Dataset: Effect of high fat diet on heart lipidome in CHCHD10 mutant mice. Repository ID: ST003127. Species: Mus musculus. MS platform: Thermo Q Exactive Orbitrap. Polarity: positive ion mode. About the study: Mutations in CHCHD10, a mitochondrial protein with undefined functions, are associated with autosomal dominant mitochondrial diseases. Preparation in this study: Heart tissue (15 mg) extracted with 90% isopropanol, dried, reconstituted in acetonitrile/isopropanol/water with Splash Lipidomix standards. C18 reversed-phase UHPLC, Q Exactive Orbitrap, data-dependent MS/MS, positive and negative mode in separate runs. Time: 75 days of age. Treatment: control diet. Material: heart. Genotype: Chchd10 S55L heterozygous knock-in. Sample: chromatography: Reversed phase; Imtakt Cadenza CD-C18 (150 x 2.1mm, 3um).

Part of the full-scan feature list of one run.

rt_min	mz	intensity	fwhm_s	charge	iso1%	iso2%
20.39	1181.985	4.9e5	13	1	92	-
20.39	722.592	4.8e5	19	-	-	-
20.39	831.654	4.7e5	19	-	-	-
20.39	536.165	4.2e5	12	-	-	-
20.41	842.543	7.1e5	8	1	52	-
20.41	876.684	6.6e5	12	1	49	-
20.41	818.542	6.0e5	8	-	-	-
20.41	482.405	3.0e5	15	-	-	-
20.43	770.603	2.2e6	11	1	44	-
20.43	848.554	7.4e5	12	1	60	-
20.43	889.642	3.5e5	11	-	-	-
20.43	905.761	3.5e5	19	-	-	-
20.43	906.627	3.4e5	6	-	-	-
20.45	524.540	4.1e5	8	-	-	-
20.45	927.724	3.9e5	6	-	-	-
20.47	1181.039	2.8e6	7	1	94	39
20.47	890.663	2.7e6	9	1	61	-
20.47	604.506	1.4e6	9	1	44	-
20.47	672.556	5.1e5	9	-	-	-
20.47	846.633	5.1e5	7	-	-	-
20.47	894.737	3.3e5	16	-	-	-
20.49	806.648	1.2e6	12	1	53	-
20.49	652.586	1.0e6	11	1	31	-
20.49	667.670	8.7e5	8	1	49	-
20.49	1154.074	8.6e5	7	1	76	-
20.49	653.655	7.9e5	9	1	44	-
20.49	796.620	6.1e5	9	-	-	-
20.49	923.773	5.0e5	19	-	-	-
20.49	895.574	3.3e5	9	-	-	-
20.51	593.514	5.0e6	9	1	41	10
20.51	550.628	2.0e6	11	1	50	-
20.51	391.284	1.2e6	48	-	-	-
20.51	921.757	6.9e5	14	-	-	-
20.51	530.530	6.9e5	8	1	51	-
20.51	700.473	5.2e5	11	-	-	-
20.51	925.710	5.0e5	12	-	-	-
20.51	624.603	4.4e5	8	-	-	-
20.51	950.795	3.4e5	14	-	-	-
20.53	822.600	3.7e6	8	1	54	-
20.53	752.638	1.1e6	19	-	-	-
20.53	263.237	1.1e6	8	1	24	-
20.53	810.679	4.3e5	12	-	-	-
20.53	282.279	3.4e5	6	-	-	-
20.55	664.589	3.2e6	9	1	42	15
20.55	678.602	2.7e6	9	1	53	15
20.55	551.550	2.2e6	8	1	28	-
20.55	972.735	1.3e6	9	1	55	-
20.55	709.497	1.0e6	9	1	40	-
20.55	778.653	9.8e5	9	1	69	-
20.55	922.767	8.8e5	21	-	-	-
20.55	895.740	6.3e5	12	-	-	-
20.55	844.581	5.1e5	6	-	-	-
20.55	962.785	5.0e5	5	-	-	-
20.55	526.431	4.1e5	18	-	-	-
20.55	538.519	4.1e5	8	-	-	-
20.55	685.581	3.3e5	7	-	-	-
20.57	726.490	1.2e6	9	1	44	-
20.57	994.714	7.1e5	9	-	-	-
20.57	715.590	5.7e5	12	-	-	-
20.57	699.470	5.3e5	8	-	-	-
20.57	720.648	5.2e5	5	-	-	-
20.57	536.165	3.9e5	19	-	-	-
20.57	706.633	3.8e5	7	-	-	-
20.57	652.672	3.8e5	5	-	-	-
20.59	718.610	2.4e6	12	1	46	11
20.59	826.662	2.1e6	18	1	62	-
20.59	920.751	9.8e5	15	-	-	-
20.59	829.589	9.4e5	20	-	-	-
20.59	636.485	9.2e5	9	-	-	-
20.59	692.617	8.0e5	8	-	-	-
20.59	618.581	6.8e5	9	-	-	-
20.59	600.570	6.1e5	6	-	-	-
20.59	726.587	5.7e5	11	-	-	-
20.59	703.481	5.5e5	7	-	-	-
20.59	553.390	4.0e5	11	-	-	-
20.59	1180.091	3.9e5	6	-	-	-
20.59	646.524	3.9e5	18	-	-	-
20.59	953.741	3.5e5	13	-	-	-
20.59	931.778	3.3e5	15	-	-	-
20.59	674.571	3.2e5	11	-	-	-
20.59	909.716	3.2e5	14	-	-	-
20.61	712.587	5.4e6	14	1	50	32
20.61	679.671	8.5e5	7	1	30	-
20.61	719.543	6.8e5	12	-	-	-
20.61	752.602	6.1e5	7	-	-	-
20.61	662.948	5.3e5	19	-	-	-
20.61	736.609	4.9e5	11	-	-	-
20.61	684.578	4.9e5	18	-	-	-
20.61	731.543	3.4e5	9	-	-	-
20.61	974.739	3.1e5	6	-	-	-
20.63	798.600	5.6e6	9	1	54	-
20.63	624.236	3.6e6	8	1	58	38
20.63	666.514	1.5e6	6	-	-	-
20.63	717.543	1.5e6	16	-	-	-
20.63	630.522	1.5e6	7	1	41	-
20.63	820.582	1.3e6	8	1	45	-
20.63	946.768	9.4e5	82	1	72	-
20.63	693.685	8.5e5	8	-	-	-
20.63	744.625	8.4e5	15	1	60	-
20.63	388.342	7.9e5	188	-	-	-
20.63	733.515	4.0e5	7	-	-	-
20.63	695.560	4.0e5	14	-	-	-
20.63	860.805	3.4e5	8	-	-	-
20.63	923.606	3.4e5	5	-	-	-
20.63	951.726	2.9e5	6	-	-	-
20.64	691.526	3.7e6	7	1	49	11
20.64	801.655	2.0e6	7	1	21	-
20.64	707.501	1.2e6	7	1	44	-
20.64	968.699	8.4e5	8	1	79	-
20.64	724.607	7.4e5	8	1	49	-
20.64	829.694	6.3e5	14	-	-	-
20.64	949.788	5.2e5	20	-	-	-
20.64	689.580	3.9e5	7	-	-	-
20.64	832.582	3.5e5	13	-	-	-
20.64	824.553	3.2e5	9	-	-	-
20.66	892.678	5.2e6	9	1	54	18
20.66	946.719	1.8e6	9	1	50	-
20.66	920.641	9.4e5	13	1	70	-
20.66	726.540	8.2e5	10	1	53	-
20.66	644.596	7.8e5	6	-	-	-
20.66	878.659	4.9e5	6	-	-	-
20.66	796.668	4.4e5	6	-	-	-
20.66	626.587	4.3e5	6	-	-	-
20.66	768.587	3.8e5	8	-	-	-
20.66	526.431	3.1e5	8	-	-	-
20.68	802.572	3.6e6	10	1	48	-
20.68	903.653	7.1e5	10	-	-	-
20.68	918.693	5.2e5	5	-	-	-
20.68	818.548	4.3e5	7	-	-	-
20.68	871.734	3.5e5	6	-	-	-
20.68	491.428	3.1e5	13	-	-	-
20.70	1022.750	7.5e5	6	-	-	-
20.70	885.716	4.0e5	6	-	-	-
20.72	828.587	2.2e6	18	-	-	-
20.72	828.688	9.3e5	15	-	-	-
20.72	855.667	8.4e5	5	-	-	-
20.72	836.168	8.1e5	5	-	-	-
20.72	831.695	4.6e5	7	-	-	-
20.74	775.669	2.4e6	10	1	50	-
20.74	874.697	5.1e5	7	-	-	-
20.74	904.658	5.0e5	8	-	-	-
20.76	854.605	1.4e6	12	1	51	-
20.76	1191.779	9.3e5	21	1	73	-
20.76	872.635	7.3e5	13	1	61	-
20.76	806.569	7.0e5	20	-	-	-
20.76	625.518	4.7e5	7	-	-	-
20.78	642.545	2.9e6	10	1	42	-
20.78	819.694	2.5e6	8	1	32	-
20.78	820.661	1.7e6	10	1	34	-
20.78	770.650	1.2e6	9	-	-	-
20.78	876.683	7.1e5	12	-	-	-
20.78	363.289	3.0e5	9	-	-	-
20.80	588.558	3.4e6	9	1	31	-
20.80	839.697	2.9e6	9	1	47	14
20.80	645.543	2.5e6	9	1	40	-
20.80	385.273	2.0e6	8	1	25	-
20.80	648.555	6.6e5	10	-	-	-
20.80	876.727	4.6e5	36	-	-	-
20.82	626.513	4.9e6	13	1	33	9
20.82	604.577	4.5e6	9	-	-	-
20.82	846.620	2.0e6	12	1	71	59
20.82	569.540	1.5e6	9	-	-	-
20.82	668.560	1.4e6	12	1	67	-
20.82	846.679	9.0e5	7	-	-	-
20.82	1198.089	5.7e5	10	-	-	-
20.82	820.148	4.2e5	10	-	-	-
20.82	814.123	3.7e5	5	-	-	-
20.84	706.570	1.3e6	17	-	-	-
20.84	609.533	1.1e6	9	-	-	-
20.84	345.327	8.0e5	8	-	-	-
20.84	754.617	4.7e5	15	-	-	-
20.84	806.642	4.5e5	7	-	-	-
20.86	732.585	3.7e6	19	1	42	15
20.86	598.541	1.2e6	9	1	29	-
20.86	712.611	1.1e6	11	1	51	-
20.86	785.593	6.8e5	5	-	-	-
20.86	732.625	6.3e5	11	-	-	-
20.86	845.721	4.1e5	7	-	-	-
20.88	783.609	2.6e6	11	1	25	-
20.88	877.639	1.2e6	11	1	41	-
20.88	996.733	6.4e5	13	-	-	-
20.88	796.665	4.5e5	18	1	62	-
20.88	755.577	3.8e5	9	-	-	-
20.88	611.184	3.3e5	13	-	-	-
20.88	563.502	3.1e5	8	-	-	-
20.90	624.556	2.2e6	19	1	39	-
20.90	810.151	1.2e6	11	-	-	-
20.90	823.160	8.0e5	14	-	-	-
20.90	930.777	5.1e5	16	-	-	-
20.90	590.549	4.8e5	9	-	-	-
20.90	871.616	3.1e5	9	-	-	-
20.92	894.627	1.5e6	12	1	49	39
20.92	864.646	1.2e6	13	1	75	-
20.92	762.637	8.8e5	9	1	51	-
20.92	776.640	7.5e5	9	1	52	-
20.92	589.519	5.2e5	13	-	-	-
20.92	904.680	4.7e5	9	1	83	-
20.92	868.608	3.7e5	13	1	73	-
20.92	733.628	3.0e5	19	-	-	-
20.94	778.571	1.9e6	12	1	50	-
